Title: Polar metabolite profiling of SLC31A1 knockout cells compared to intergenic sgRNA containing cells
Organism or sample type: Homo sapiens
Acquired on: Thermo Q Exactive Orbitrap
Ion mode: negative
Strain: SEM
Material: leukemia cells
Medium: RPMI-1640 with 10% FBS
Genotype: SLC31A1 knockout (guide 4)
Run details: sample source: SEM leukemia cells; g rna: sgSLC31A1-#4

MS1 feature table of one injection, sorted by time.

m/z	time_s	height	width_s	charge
101.061	414	1.8e5	60	-
434.062	415	1.0e6	7	-
752.976	415	6.6e5	8	-
122.007	415	4.5e5	10	-
539.006	415	3.9e5	7	-
176.056	415	3.8e5	13	-
272.077	415	3.5e5	15	-
373.059	415	3.1e5	7	-
386.973	415	3.0e5	7	-
312.073	415	2.9e5	15	-
170.046	415	2.4e5	32	-
353.100	415	2.3e5	8	-
157.051	415	2.3e5	18	-
293.068	415	2.2e5	29	-
317.088	415	1.8e5	10	-
215.056	416	1.9e6	9	1
313.057	416	1.9e6	10	-
730.992	416	9.9e5	8	1
271.046	416	8.1e5	14	-
228.051	416	7.4e5	10	-
234.062	416	7.2e5	10	-
507.079	416	7.1e5	7	-
117.019	416	7.0e5	30	-
91.249	416	4.3e5	8	-
368.982	416	4.1e5	7	-
257.030	416	4.0e5	17	-
405.067	416	3.9e5	28	-
224.056	416	3.8e5	13	-
363.094	416	3.6e5	13	-
330.083	416	3.5e5	18	-
153.990	416	3.5e5	9	-
164.035	416	3.2e5	13	-
269.078	416	2.2e5	8	-
461.074	416	1.8e5	7	-
219.051	417	2.0e6	10	1
101.024	417	1.6e6	26	-
205.035	417	1.4e6	25	-
241.020	417	1.3e6	8	1
379.069	417	1.3e6	9	-
273.061	417	1.2e6	8	-
